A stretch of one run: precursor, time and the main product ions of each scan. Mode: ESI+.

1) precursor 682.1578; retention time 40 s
over 25%: 162.0203 / 164.0358 / 283.0407 / 325.0512
up to 25%: 116.0138 / 122.0246 / 146.0250 / 152.0684 / 153.9983 / 163.0233 / 177.9970 / 182.0795 / 237.0352 / 238.0372 / 265.0307 / 279.0454 / 280.0468 / 284.0424 / 285.0377 / 307.0403 / 326.0544 / 327.0465

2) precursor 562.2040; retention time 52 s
over 25%: 188.0714
up to 25%: 126.0651 / 144.0673 / 146.0622 / 147.0607 / 159.0591 / 159.0925 / 182.0845 / 186.0772 / 188.0173 / 189.0753 / 205.1004 / 206.0983 / 376.1807

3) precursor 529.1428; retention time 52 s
over 25%: 188.0693
up to 25%: 130.0661 / 144.0760 / 146.0593 / 147.0646 / 155.9980 / 159.0914 / 162.0182 / 164.0384 / 182.0271 / 189.0716 / 190.0729 / 205.0921 / 208.0398 / 237.0343 / 279.0471 / 283.0460 / 326.0572 / 445.0526

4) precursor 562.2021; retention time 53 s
over 25%: 188.0692
up to 25%: 132.0796 / 138.0460 / 144.0792 / 146.0589 / 147.0644 / 159.0932 / 182.0795 / 189.0711 / 204.0843 / 205.0978

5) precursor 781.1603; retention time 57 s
over 25%: 142.1208 / 160.1316
up to 25%: 97.0981 / 125.0927 / 143.1052 / 143.1237 / 161.1353 / 622.0311 / 623.0412

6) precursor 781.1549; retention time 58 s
over 25%: 142.1207 / 160.1315
up to 25%: 83.0875 / 97.1003 / 124.1105 / 125.0949 / 126.0978 / 143.1056 / 161.1357 / 622.0280 / 623.0289 / 624.0327

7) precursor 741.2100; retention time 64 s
over 25%: 307.1099 / 324.1371
up to 25%: 106.0624 / 147.0875 / 151.0853 / 160.0408 / 174.0570 / 175.0599 / 175.0836 / 189.0690 / 191.0852 / 192.0641 / 209.0874 / 261.1001 / 262.0844 / 279.1127 / 280.1165 / 306.1233 / 308.1147 / 325.1373 / 326.1358 / 368.1257

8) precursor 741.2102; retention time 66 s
over 25%: 307.1108 / 324.1365
up to 25%: 106.0619 / 134.0559 / 151.0849 / 160.0393 / 174.0561 / 175.0827 / 189.0701 / 191.0849 / 192.0654 / 220.0395 / 262.0852 / 278.1360 / 279.1133 / 306.1204 / 308.1054 / 324.0670 / 325.1336 / 326.1345 / 333.0865 / 368.1156

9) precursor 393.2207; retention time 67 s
over 25%: 108.0442 / 150.0897 / 156.0453 / 198.0570 / 216.1217 / 309.1790
up to 25%: 109.0515 / 112.0365 / 150.0356 / 151.0907 / 159.0870 / 164.1055 / 168.1005 / 182.1154 / 198.1123 / 199.0578 / 200.0508 / 210.1101 / 220.0403 / 254.0124 / 339.1865 / 357.2029

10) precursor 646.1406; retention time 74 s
over 25%: 307.1096 / 324.1356
up to 25%: 106.0640 / 134.0577 / 147.0868 / 151.0841 / 160.0411 / 174.0572 / 175.0846 / 189.0688 / 191.0831 / 250.0935 / 261.1017 / 262.0896 / 279.1125 / 289.1032 / 306.1210 / 308.1131 / 325.1414 / 326.1323 / 368.1284 / 369.1273

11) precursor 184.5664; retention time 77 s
over 25%: 91.0522 / 103.0520 / 106.0652 / 114.0357 / 115.0529 / 117.0557 / 118.0409 / 118.0629 / 121.0085 / 130.0632 / 132.0801
up to 25%: 87.0244 / 90.0455 / 107.0490 / 120.0796 / 131.0467 / 131.0688 / 146.0579 / 147.0235 / 157.0728 / 158.0611 / 159.0644

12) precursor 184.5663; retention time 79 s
over 25%: 91.0528 / 103.0530 / 106.0643 / 114.0362 / 115.0518 / 117.0552 / 118.0400 / 118.0639 / 121.0092 / 130.0633 / 132.0788
up to 25%: 104.0541 / 107.0470 / 107.0645 / 131.0683 / 145.0748 / 146.0580 / 147.0266 / 158.0595 / 159.0654 / 160.0429 / 175.0853

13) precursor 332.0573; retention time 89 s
over 25%: 140.0146 / 166.0299 / 208.0407 / 240.0003 / 258.0091
up to 25%: 97.9895 / 108.0427 / 115.9956 / 124.0376 / 134.0093 / 167.0325 / 182.0274 / 204.0096 / 209.0417 / 221.9890 / 240.9964 / 243.1105 / 247.0508 / 248.0356 / 259.0187 / 293.0604 / 307.0398

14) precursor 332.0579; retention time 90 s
over 25%: 140.0149 / 166.0310 / 208.0404 / 221.9885 / 239.9973 / 258.0085
up to 25%: 97.9900 / 115.9979 / 130.0491 / 142.0134 / 167.0328 / 182.0260 / 194.0256 / 204.0079 / 206.0235 / 209.0446 / 241.0016 / 248.0347 / 259.0113 / 260.0100 / 276.0211 / 325.0527

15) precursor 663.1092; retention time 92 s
over 25%: 258.0098 / 325.0522 / 351.0277 / 369.0410
up to 25%: 221.9893 / 239.9729 / 240.0010 / 259.0104 / 260.0025 / 271.9874 / 276.0179 / 283.0389 / 289.9985 / 307.0410 / 308.0418 / 326.0530 / 335.0651 / 348.0712 / 352.0280 / 370.0428 / 371.0375 / 663.1087

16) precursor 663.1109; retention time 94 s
over 25%: 258.0102 / 325.0519 / 369.0412
up to 25%: 221.9881 / 227.9969 / 239.9982 / 259.0108 / 260.0102 / 276.0225 / 281.0276 / 306.9920 / 307.0432 / 308.0409 / 309.0287 / 326.0512 / 327.0384 / 351.0315 / 352.0376 / 353.0255 / 370.0505 / 480.0679 / 663.1172

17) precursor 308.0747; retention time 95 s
over 25%: 221.9876 / 239.9995 / 258.0085
up to 25%: 84.0431 / 91.0502 / 97.9896 / 115.9997 / 130.0471 / 134.0086 / 140.0131 / 152.0212 / 166.0310 / 208.0439 / 209.0397 / 222.9916 / 224.0562 / 236.0570 / 242.0003 / 259.0157 / 259.0740 / 260.0579 / 277.0849

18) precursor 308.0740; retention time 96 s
over 25%: 221.9902 / 258.0100
up to 25%: 84.0427 / 91.0522 / 97.9894 / 115.9985 / 130.0477 / 134.0100 / 140.0127 / 166.0260 / 188.0376 / 206.0469 / 208.0415 / 224.0611 / 236.0560 / 239.9991 / 242.0752 / 259.0127 / 259.0725 / 260.0054 / 276.0238 / 289.9971

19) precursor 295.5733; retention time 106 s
over 25%: 106.0632 / 114.0351 / 118.0644 / 120.0092 / 145.0750 / 146.0583 / 160.0420 / 201.0646
up to 25%: 91.0530 / 122.0244 / 123.0242 / 130.0614 / 142.0318 / 151.9825 / 157.0731 / 158.0569 / 162.0374 / 173.0713 / 177.0325 / 187.0521 / 213.0628 / 241.0293

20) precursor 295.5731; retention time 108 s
over 25%: 106.0638 / 114.0353 / 118.0635 / 120.0098 / 145.0749 / 146.0598 / 160.0406 / 201.0647
up to 25%: 91.0530 / 122.0259 / 123.0253 / 130.0633 / 142.0312 / 151.9832 / 157.0751 / 158.0600 / 162.0366 / 173.0706 / 187.0517 / 208.0446 / 213.0627 / 259.0704

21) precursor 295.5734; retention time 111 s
over 25%: 106.0630 / 114.0352 / 118.0629 / 120.0095 / 145.0743 / 146.0581 / 160.0420 / 201.0647
up to 25%: 91.0524 / 122.0241 / 123.0242 / 130.0640 / 142.0296 / 151.9815 / 158.0590 / 162.0361 / 173.0701 / 177.0314 / 185.0688 / 187.0515 / 213.0636 / 249.0679

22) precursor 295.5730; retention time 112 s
over 25%: 106.0633 / 114.0354 / 118.0627 / 120.0098 / 146.0580 / 160.0412 / 201.0642
up to 25%: 87.0244 / 91.0526 / 115.0398 / 122.0243 / 130.0641 / 145.0747 / 151.9815 / 157.0740 / 161.0427 / 162.0362 / 173.0691 / 177.0320 / 185.0712 / 208.0432 / 213.0652

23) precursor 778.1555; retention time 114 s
over 25%: 195.0262 / 201.0645 / 241.0292 / 298.0478 / 310.0840 / 333.0880 / 386.0824 / 431.1057 / 441.0858
up to 25%: 106.0637 / 160.0402 / 202.0707 / 259.0686 / 292.0730 / 299.0481 / 312.0959 / 320.0712 / 334.0913 / 432.1094 / 433.1018 / 442.0931 / 590.1297

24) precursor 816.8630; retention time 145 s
over 25%: 274.0912 / 685.3917
up to 25%: 167.0322 / 179.0315 / 186.0730 / 196.0591 / 197.0447 / 198.0430 / 204.0879 / 214.0566 / 215.0566 / 232.0813 / 256.0853 / 274.0517 / 275.0936 / 292.1017 / 298.1774 / 385.2119 / 483.2934 / 500.2665 / 570.3243 / 686.3941

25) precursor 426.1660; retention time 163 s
over 25%: 164.0703
up to 25%: 124.0745 / 125.0752 / 136.0785 / 144.9639 / 150.0665 / 165.0719 / 182.0837

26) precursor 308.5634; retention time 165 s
over 25%: 114.0351 / 118.0647 / 160.0422 / 161.0715
up to 25%: 87.0252 / 91.0550 / 98.0057 / 115.0358 / 120.0102 / 127.0316 / 142.0309 / 151.9789 / 157.0795 / 161.0425 / 162.0368 / 163.0374 / 189.0640 / 190.0664 / 201.0634 / 207.0740 / 274.0606 / 275.0739

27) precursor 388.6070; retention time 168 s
over 25%: 106.0630 / 114.0343 / 115.0847 / 160.0410 / 201.0639
up to 25%: 99.0880 / 100.0730 / 120.0111 / 122.0259 / 145.0743 / 146.0573 / 151.9826 / 173.0683 / 177.0328 / 208.0403 / 213.0646 / 217.0629 / 241.0303 / 259.0684 / 293.0589 / 298.0502 / 333.0873

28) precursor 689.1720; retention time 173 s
over 25%: 106.0625 / 162.0216 / 164.0362 / 177.0321 / 237.0343 / 333.0899 / 340.0619
up to 25%: 160.0398 / 191.0804 / 201.0644 / 235.0196 / 238.0357 / 247.0534 / 259.0700 / 294.0575 / 298.0497 / 322.0515 / 341.0701 / 397.0807 / 427.1120 / 455.1012 / 530.1363

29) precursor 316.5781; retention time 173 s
over 25%: 106.0634 / 114.0353 / 118.0631 / 146.0582 / 160.0410 / 162.0207 / 173.0694 / 201.0636
up to 25%: 116.0149 / 120.0096 / 122.0252 / 130.0629 / 145.0741 / 151.9824 / 157.0741 / 161.0427 / 177.0310 / 185.0688 / 213.0640 / 241.0285 / 249.0670 / 259.0700

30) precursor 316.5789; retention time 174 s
over 25%: 106.0619 / 114.0338 / 118.0615 / 146.0571 / 160.0404 / 162.0200 / 173.0684 / 201.0635
up to 25%: 91.0503 / 116.0137 / 120.0076 / 120.9925 / 122.0234 / 130.0618 / 145.0724 / 151.9812 / 157.0721 / 177.0308 / 185.0686 / 213.0638 / 241.0301 / 259.0692

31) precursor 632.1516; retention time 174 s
over 25%: 106.0633 / 162.0205 / 201.0644 / 237.0349 / 259.0698 / 283.0403 / 293.0579 / 333.0887 / 340.0616 / 473.1149
up to 25%: 160.0412 / 164.0359 / 173.0694 / 177.0318 / 177.9974 / 191.0802 / 213.0646 / 241.0303 / 284.0425 / 287.0838 / 334.0920 / 456.0888

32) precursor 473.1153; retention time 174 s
over 25%: 106.0639 / 146.0577 / 162.0198 / 177.0306
up to 25%: 114.0356 / 139.0750 / 160.0395 / 163.0236 / 164.0365 / 178.0002 / 191.0794 / 201.0631 / 213.0694 / 237.0352 / 247.0487 / 249.0673 / 277.0664 / 283.0446 / 293.0603 / 312.1098 / 333.0913 / 340.0681

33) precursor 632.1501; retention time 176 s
over 25%: 106.0635 / 160.0413 / 162.0205 / 164.0359 / 177.0311 / 201.0649 / 237.0345 / 259.0701 / 283.0404 / 293.0582 / 333.0888 / 340.0618 / 473.1153
up to 25%: 146.0587 / 153.9976 / 173.0697 / 177.9973 / 191.0802 / 213.0647 / 241.0302 / 287.0840 / 334.0922

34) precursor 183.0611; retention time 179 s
over 25%: 114.0355 / 117.0563 / 118.0380 / 118.0627 / 121.0093 / 145.0743 / 146.0582 / 157.0751 / 162.0361 / 173.0710
up to 25%: 89.0372 / 91.0533 / 100.0195 / 104.0503 / 106.0593 / 116.0498 / 120.0430 / 122.0118 / 144.0437 / 173.0234 / 174.0363 / 174.0735

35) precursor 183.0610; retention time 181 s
over 25%: 104.0486 / 118.0629 / 121.0097 / 145.0749 / 146.0601 / 162.0335
up to 25%: 87.0267 / 91.0544 / 106.0648 / 109.0729 / 114.0366 / 116.0508 / 117.0577 / 118.0405 / 132.0431 / 133.0502 / 134.0570 / 156.0410 / 157.0741 / 173.0733 / 174.0348 / 174.0731

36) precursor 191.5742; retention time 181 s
over 25%: 91.0530 / 106.0638 / 114.0354 / 116.0473 / 117.0551 / 118.0631 / 121.0088 / 130.0636 / 145.0745 / 146.0587 / 162.0363 / 173.0692
up to 25%: 87.0255 / 103.0525 / 107.0484 / 118.0403 / 128.0474 / 132.0424 / 135.0247 / 157.0746 / 160.0408 / 174.0754

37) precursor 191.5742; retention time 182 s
over 25%: 91.0527 / 106.0633 / 114.0355 / 116.0488 / 117.0547 / 118.0636 / 121.0095 / 130.0633 / 145.0745 / 146.0586 / 157.0738 / 162.0352 / 173.0697
up to 25%: 103.0539 / 104.0479 / 107.0489 / 118.0418 / 128.0488 / 132.0436 / 135.0253 / 160.0412 / 174.0761

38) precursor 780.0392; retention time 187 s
over 25%: 274.0926 / 292.1014
up to 25%: 116.0716 / 123.0440 / 138.0555 / 144.0639 / 167.0317 / 168.0704 / 178.0511 / 179.0310 / 186.0744 / 186.1246 / 197.0488 / 198.0440 / 204.0864 / 215.0536 / 248.1387 / 256.0799 / 275.0900 / 308.1676 / 478.2562 / 496.2541

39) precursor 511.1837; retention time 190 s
over 25%: 106.0633 / 160.0406 / 173.0689 / 178.0838 / 200.0341 / 201.0648 / 217.0635 / 259.0701 / 333.0905
up to 25%: 146.0587 / 186.0538 / 189.0684 / 206.0783 / 213.0635 / 217.0942 / 223.1061 / 232.0615 / 241.0559 / 245.0888 / 249.0920 / 285.1241 / 334.1003

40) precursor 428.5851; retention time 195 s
over 25%: 114.0357 / 160.0411 / 290.0792
up to 25%: 115.0392 / 115.0841 / 161.0426 / 163.9487 / 196.0264 / 214.0362 / 216.0628 / 227.9675 / 272.0714 / 273.0562 / 290.0473 / 291.0669 / 298.0487 / 308.0582 / 308.0815 / 316.0572 / 334.0671 / 407.9945 / 414.1442

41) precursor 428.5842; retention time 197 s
over 25%: 114.0349 / 160.0412 / 290.0828
up to 25%: 99.0911 / 115.0356 / 115.0830 / 142.0260 / 161.0412 / 162.0188 / 162.0420 / 216.0643 / 264.0580 / 273.0403 / 291.0633 / 298.0515 / 308.0507 / 316.0617 / 334.0718 / 360.0519 / 361.9890 / 389.1120 / 414.1390

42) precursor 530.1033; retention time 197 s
over 25%: 138.0529 / 170.0253 / 354.0687
up to 25%: 102.0549 / 108.0446 / 110.0575 / 126.0547 / 139.0562 / 140.0161 / 160.0453 / 171.0322 / 172.0251 / 185.0515 / 199.0753 / 217.0789 / 225.0960 / 235.0804 / 240.0922 / 321.0918 / 355.0737 / 356.0669 / 421.0308

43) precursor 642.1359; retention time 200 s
over 25%: 158.0601 / 160.0411 / 201.0622 / 215.0805 / 241.0311 / 243.0761 / 259.0699 / 333.0889 / 338.1159 / 483.0999
up to 25%: 187.0859 / 189.1037 / 217.0950 / 244.0759 / 287.0840 / 310.0534 / 334.0930 / 339.1185 / 386.0802 / 402.1076 / 441.0889 / 484.0995

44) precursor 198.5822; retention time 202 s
over 25%: 91.0502 / 103.0512 / 106.0631 / 114.0352 / 118.0641 / 121.0101 / 130.0640 / 145.0745 / 146.0568 / 160.0419 / 162.0408 / 173.0703
up to 25%: 109.0746 / 117.0521 / 128.0508 / 131.0488 / 156.0681 / 157.0743 / 158.0563 / 174.0312 / 174.0749 / 175.0806

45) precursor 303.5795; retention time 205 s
over 25%: 106.0642 / 114.0357 / 160.0411 / 189.0533 / 207.0634
up to 25%: 107.0676 / 142.0297 / 153.0322 / 161.0461 / 162.0383 / 171.0399 / 173.0658 / 180.0998 / 199.0347 / 206.0837 / 213.1069 / 217.0475 / 229.0264 / 241.0997 / 247.0344 / 265.0504 / 279.0630

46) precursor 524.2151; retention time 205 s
over 25%: 106.0623 / 178.0817 / 201.0612 / 333.0895
up to 25%: 100.0728 / 107.0654 / 115.0796 / 143.0746 / 160.0403 / 173.0655 / 189.0704 / 200.0428 / 206.0788 / 213.0672 / 216.0583 / 217.0586 / 223.1051 / 241.0562 / 247.0704 / 248.1340 / 259.0629 / 287.0810

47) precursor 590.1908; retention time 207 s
over 25%: 352.1231 / 430.1017 / 468.2237
up to 25%: 106.0625 / 160.0404 / 199.0493 / 210.0563 / 270.1162 / 271.0710 / 293.1452 / 305.0953 / 315.1419 / 333.0893 / 353.1267 / 387.1606 / 388.1639 / 431.1065 / 434.1302 / 436.1972 / 440.2207 / 469.2212 / 518.2146

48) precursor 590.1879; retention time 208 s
over 25%: 352.1252 / 353.1288 / 387.1655 / 430.1005 / 468.2169
up to 25%: 106.0652 / 159.0862 / 160.0439 / 270.1180 / 271.0638 / 277.0882 / 298.1159 / 315.1381 / 316.1415 / 326.1407 / 346.0668 / 404.1235 / 431.1038 / 432.0985 / 436.1893 / 469.2200 / 518.2014

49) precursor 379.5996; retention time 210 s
over 25%: 143.0807 / 160.0409
up to 25%: 106.0644 / 114.0362 / 115.0492 / 118.0619 / 120.0093 / 122.0248 / 132.0407 / 144.0819 / 151.9842 / 161.0684 / 173.0715 / 189.0637 / 201.0647 / 213.0641 / 241.0305 / 259.0731 / 274.0613 / 320.0651 / 333.0897 / 336.0641

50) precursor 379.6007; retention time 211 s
over 25%: 143.0804 / 160.0416
up to 25%: 114.0357 / 115.0483 / 118.0636 / 120.0101 / 122.0260 / 132.0432 / 144.0836 / 146.0587 / 151.9818 / 161.0693 / 173.0695 / 177.9980 / 189.0634 / 201.0654 / 207.0751 / 213.0647 / 241.0297 / 259.0700 / 274.0629 / 336.0645

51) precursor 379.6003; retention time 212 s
over 25%: 143.0801 / 160.0416
up to 25%: 114.0355 / 115.0485 / 118.0639 / 120.0099 / 122.0257 / 132.0435 / 144.0831 / 146.0588 / 151.9818 / 161.0689 / 173.0703 / 177.9978 / 189.0649 / 201.0643 / 213.0657 / 241.0300 / 259.0705 / 274.0649 / 320.0691 / 336.0629

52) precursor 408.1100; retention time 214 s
over 25%: 114.0347 / 143.0800 / 160.0421 / 177.0295
up to 25%: 115.0509 / 115.0828 / 118.0636 / 122.0275 / 162.0204 / 173.0675 / 177.9975 / 180.0434 / 180.0982 / 201.0639 / 217.0648 / 229.0967 / 230.1013 / 249.0731 / 259.0702 / 274.0643 / 278.0448 / 298.0544

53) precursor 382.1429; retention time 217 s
over 25%: 114.0347 / 143.0810 / 160.0420 / 277.0975
up to 25%: 115.0474 / 122.0247 / 132.0437 / 144.0838 / 161.0672 / 173.0710 / 178.0878 / 187.0483 / 189.0440 / 196.0810 / 201.0647 / 207.0520 / 233.0722 / 241.0309 / 251.0814 / 259.0714 / 306.1595 / 321.1189

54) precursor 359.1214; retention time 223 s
over 25%: 106.0641 / 114.0350 / 118.0651 / 160.0410
up to 25%: 87.0253 / 91.0533 / 115.0378 / 142.0308 / 147.0893 / 158.0622 / 173.0711 / 174.0551 / 175.0845 / 187.0583 / 189.0686 / 201.0669 / 222.0911 / 227.1199 / 243.1019 / 259.0760 / 261.0978 / 333.0893

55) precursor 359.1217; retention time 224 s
over 25%: 106.0630 / 114.0353 / 160.0410 / 201.0644 / 287.1364
up to 25%: 128.0504 / 146.0600 / 147.0903 / 162.0406 / 173.0711 / 174.0588 / 175.0857 / 185.0654 / 187.0822 / 189.0700 / 213.0642 / 227.1146 / 255.1124 / 259.0714 / 279.1126 / 289.0973 / 333.0920

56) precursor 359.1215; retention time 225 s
over 25%: 106.0632 / 114.0360 / 128.0523 / 160.0418 / 201.0640
up to 25%: 87.0249 / 118.0634 / 130.0647 / 132.0798 / 146.0585 / 147.0905 / 157.0760 / 158.0585 / 173.0698 / 174.0575 / 175.0858 / 185.0699 / 189.0676 / 194.0960 / 213.0638 / 259.0717 / 333.0889

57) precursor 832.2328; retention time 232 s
over 25%: 106.0640 / 158.0796 / 201.0861 / 217.0632 / 283.0430 / 306.1437 / 333.0899 / 334.1374 / 340.0618 / 391.1597 / 473.1152 / 499.0971
up to 25%: 160.0414 / 162.0201 / 175.1088 / 200.0374 / 237.0349 / 259.0723 / 307.1493 / 334.0928 / 474.1181 / 550.1927

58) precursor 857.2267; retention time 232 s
over 25%: 143.0805 / 160.0423 / 164.0359 / 237.0368 / 333.0873 / 340.0612 / 453.0872
up to 25%: 162.0204 / 177.0320 / 201.0663 / 234.0880 / 238.0368 / 239.0328 / 274.1170 / 290.0618 / 320.0692 / 341.0644 / 454.0939 / 481.0854 / 482.0861 / 556.1154 / 640.1173

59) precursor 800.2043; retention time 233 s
over 25%: 143.0800 / 160.0415 / 162.0206 / 237.0360 / 283.0413 / 333.0891 / 338.0797 / 453.0894 / 457.0846 / 499.0955
up to 25%: 164.0359 / 201.0646 / 259.0706 / 274.1165 / 284.0431 / 320.0688 / 334.0922 / 336.0642 / 340.0638 / 376.0959 / 411.0779 / 481.0842

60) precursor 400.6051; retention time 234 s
over 25%: 114.0355 / 143.0798 / 160.0414 / 162.0211
up to 25%: 115.0479 / 118.0637 / 120.9943 / 122.0255 / 132.0426 / 144.0834 / 146.0574 / 161.0433 / 164.0358 / 173.0696 / 177.9978 / 201.0651 / 213.0645 / 217.0586 / 241.0313 / 259.0716 / 274.0640 / 336.0645

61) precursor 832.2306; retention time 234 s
over 25%: 106.0637 / 158.0793 / 201.0855 / 217.0625 / 283.0406 / 306.1430 / 333.0889 / 334.1396 / 340.0625 / 473.1144 / 499.0961
up to 25%: 162.0220 / 175.1081 / 200.0366 / 237.0365 / 259.0710 / 307.1450 / 334.0959 / 391.1574 / 474.1190 / 532.1868 / 550.1968

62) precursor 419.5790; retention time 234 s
over 25%: 114.0358 / 143.0804 / 160.0408 / 334.0677
up to 25%: 106.0637 / 115.0463 / 159.0738 / 162.0258 / 173.0684 / 201.0645 / 217.0460 / 258.0773 / 266.0770 / 290.0476 / 291.0623 / 298.0500 / 308.0503 / 316.0613 / 335.0639 / 361.9953 / 389.9889 / 408.0011

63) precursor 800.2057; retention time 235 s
over 25%: 143.0801 / 160.0413 / 162.0212 / 237.0355 / 283.0410 / 333.0894 / 338.0799 / 453.0894 / 457.0842 / 499.0957
up to 25%: 164.0367 / 177.9980 / 201.0656 / 259.0696 / 274.1171 / 320.0696 / 334.0924 / 336.0641 / 340.0652 / 376.0937 / 481.0856 / 500.0982

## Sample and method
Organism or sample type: Homo sapiens
Acquired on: maXis
Material: plasma
Project: S aureus infection biomarkers
MassIVE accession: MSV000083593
